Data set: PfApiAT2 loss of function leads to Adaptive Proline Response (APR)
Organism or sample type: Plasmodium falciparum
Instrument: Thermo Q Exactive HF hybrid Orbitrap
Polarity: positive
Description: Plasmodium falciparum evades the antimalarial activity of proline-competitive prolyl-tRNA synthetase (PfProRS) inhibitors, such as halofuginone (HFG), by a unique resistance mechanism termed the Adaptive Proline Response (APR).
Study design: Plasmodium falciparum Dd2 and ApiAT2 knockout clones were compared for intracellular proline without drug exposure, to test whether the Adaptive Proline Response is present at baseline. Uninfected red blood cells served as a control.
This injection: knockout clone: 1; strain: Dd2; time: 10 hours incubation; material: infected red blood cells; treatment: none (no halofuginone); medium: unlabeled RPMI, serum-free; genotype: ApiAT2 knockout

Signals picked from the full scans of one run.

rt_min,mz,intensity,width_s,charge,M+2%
14.24,214.081,4.2e5,17,-,-
14.24,797.053,3.3e5,4,-,-
14.26,797.262,3.0e5,2,-,-
14.27,118.086,1.0e6,3,-,-
14.28,757.199,3.1e5,3,-,-
14.29,187.218,2.8e5,3,-,-
14.31,75.100,6.4e5,1,-,-
14.32,797.158,3.2e5,1,-,-
14.32,796.999,2.7e5,1,-,-
14.32,187.218,2.7e5,2,1,-
14.34,797.105,2.8e5,4,1,-
14.36,84.960,4.2e5,21,-,-
14.36,104.107,3.2e5,3,-,-
14.37,118.086,1.1e6,4,-,-
14.38,186.213,5.8e5,11,-,-
14.38,129.139,2.4e6,15,-,-
14.38,125.986,1.0e6,11,-,-
14.38,187.218,2.7e5,3,-,-
14.44,147.169,1.6e6,1,-,-
14.44,118.086,9.2e5,2,-,-
14.44,187.218,2.7e5,2,-,-
14.49,118.086,9.4e5,2,-,-
14.50,104.107,3.8e5,2,-,-
14.50,125.986,8.4e5,9,1,-
14.50,72.081,6.3e5,2,-,-
14.51,118.086,9.5e5,2,-,-
14.51,186.213,5.5e5,5,-,-
14.54,214.081,3.6e5,11,-,-
14.55,118.086,9.8e5,2,-,-
14.55,84.960,4.2e5,27,-,-
14.55,124.087,3.0e5,3,-,-
14.56,83.060,3.1e5,39,-,-
14.56,72.081,7.5e5,3,-,-
14.56,187.218,2.8e5,2,-,-
14.58,72.081,7.6e5,2,-,-
14.58,186.213,6.1e5,5,-,-
14.60,129.139,2.5e6,28,-,-
14.60,118.086,1.0e6,5,-,-
14.61,102.128,1.3e6,26,-,-
14.61,187.218,2.8e5,4,-,-
14.63,186.214,5.3e5,7,-,-
14.63,144.982,5.0e5,37,-,-
14.65,124.087,2.9e5,6,-,-
14.67,118.086,1.0e6,2,-,-
14.67,214.100,4.1e5,26,-,-
14.67,214.081,3.3e5,7,-,-
14.68,125.986,8.4e5,5,-,-
14.70,118.086,1.0e6,2,-,-
14.70,187.218,2.7e5,3,-,-
14.70,72.081,7.1e5,10,-,-
14.71,124.087,3.0e5,5,-,-
14.71,187.218,2.9e5,7,-,-
14.74,118.086,1.0e6,3,-,-
14.74,186.213,5.7e5,9,-,-
14.76,216.095,2.7e5,26,-,-
14.77,118.065,7.9e5,24,-,-
14.77,124.087,3.1e5,2,-,-
14.79,104.107,6.3e5,2,1,-
14.79,186.213,6.0e5,17,-,-
14.83,118.086,9.2e5,2,-,-
14.83,72.081,6.8e5,1,-,-
14.85,214.081,3.6e5,13,-,-
14.87,118.086,9.8e5,2,-,-
14.88,187.218,2.7e5,2,-,-
14.90,72.081,6.4e5,5,-,-
14.92,118.086,1.0e6,2,-,-
14.93,125.986,9.3e5,18,-,-
14.94,72.081,6.4e5,3,-,-
14.94,104.107,5.8e5,2,1,-
14.95,118.086,1.1e6,5,-,-
14.95,187.218,2.7e5,4,-,-
14.98,72.081,6.9e5,1,-,-
14.99,102.128,1.1e6,6,-,-
14.99,187.218,2.8e5,1,-,-
14.99,84.960,4.4e5,19,-,-
15.01,118.065,6.5e5,1,-,-
15.01,187.218,2.8e5,2,-,-
15.03,118.086,1.0e6,3,-,-
15.03,141.958,1.3e6,80,-,-
15.03,214.100,4.5e5,29,-,-
15.03,72.081,6.4e5,6,-,-
15.03,187.218,3.3e5,2,1,-
15.05,129.139,2.2e6,6,-,-
15.05,125.986,1.0e6,3,-,-
15.05,186.213,6.1e5,14,-,-
15.06,118.086,1.1e6,2,-,-
15.07,124.087,3.3e5,20,-,-
15.08,214.081,3.3e5,3,-,-
15.12,72.081,6.1e5,2,-,-
15.12,129.139,2.0e6,14,-,-
15.12,125.986,9.5e5,7,-,-
15.14,118.086,1.1e6,4,-,-
15.14,186.213,5.9e5,11,-,-
15.14,187.218,2.7e5,8,-,-
15.15,215.088,3.5e5,41,-,-
15.16,75.100,8.0e5,12,-,-
15.21,102.128,1.2e6,12,-,-
15.24,163.133,2.4e6,135,-,-
15.24,72.081,6.8e5,10,-,-
15.24,215.088,3.1e5,2,-,-
15.24,187.218,2.7e5,3,-,-
15.28,125.986,1.1e6,5,-,-
15.28,131.162,7.2e5,48,-,-
15.31,118.086,9.4e5,2,-,-
15.32,72.081,6.2e5,3,-,-
15.32,187.218,2.7e5,3,-,-
15.35,118.086,1.0e6,1,-,-
15.35,214.098,4.0e5,36,-,-
15.36,72.081,6.0e5,1,-,-
15.38,118.086,1.0e6,4,-,-
15.38,72.081,6.2e5,7,-,-
15.42,187.218,2.9e5,4,-,-
15.44,118.065,8.2e5,49,-,-
15.44,186.213,5.9e5,19,-,-
15.44,118.086,1.1e6,6,-,-
15.49,104.107,3.2e5,2,-,-
15.49,102.128,1.4e6,23,-,-
15.49,125.986,1.1e6,14,-,-
15.49,72.081,7.2e5,1,-,-
15.49,186.214,5.7e5,15,-,-
15.49,124.087,3.7e5,17,-,-
15.50,187.218,2.8e5,2,-,-
15.53,118.086,1.0e6,3,-,-
15.53,125.986,7.1e5,1,-,-
15.53,215.088,3.3e5,11,-,-
15.54,72.081,6.6e5,17,-,-
15.54,124.087,3.2e5,9,-,-
15.54,187.218,2.7e5,4,-,-
15.57,186.214,5.2e5,8,-,-
15.57,141.958,1.6e6,34,-,-
15.57,75.100,7.4e5,2,-,-
15.58,118.086,1.0e6,1,-,-
15.58,125.986,9.5e5,5,-,-
15.60,118.086,1.1e6,6,-,-
15.60,104.107,3.8e5,3,-,-
15.60,187.218,2.8e5,4,-,-
15.61,186.213,5.6e5,9,-,-
15.63,125.986,9.0e5,2,-,-
15.69,118.086,1.0e6,1,-,-
15.70,102.128,1.2e6,6,-,-
15.70,187.218,2.9e5,4,-,-
15.71,144.982,6.2e5,44,-,-
15.71,186.213,5.5e5,3,-,-
15.73,125.986,9.6e5,7,-,-
15.73,84.960,4.7e5,40,-,-
15.73,124.087,3.0e5,10,-,-
15.77,186.213,5.8e5,7,-,-
15.78,102.128,1.2e6,9,-,-
15.78,118.086,1.0e6,6,-,-
15.78,214.079,4.4e5,18,-,-
15.80,118.086,1.0e6,2,-,-
15.80,187.218,2.7e5,3,-,-
15.82,186.213,5.4e5,7,-,-
15.83,125.986,8.1e5,2,-,-
15.83,72.081,6.5e5,10,1,-
15.83,186.228,5.1e5,79,-,-
15.83,124.087,2.9e5,5,-,-
15.84,75.100,7.4e5,7,-,-
15.86,125.986,8.7e5,1,-,-
15.88,187.218,2.8e5,2,-,-
15.90,102.128,1.2e6,2,-,-
15.90,186.213,6.1e5,6,-,-
15.90,84.960,4.5e5,2,-,-
15.90,187.218,2.7e5,1,-,-
15.92,187.218,2.7e5,1,-,-
15.93,118.086,1.1e6,8,-,-
15.93,214.079,4.3e5,6,-,-
15.96,72.081,4.8e5,2,-,-
15.96,104.107,4.8e5,2,-,-
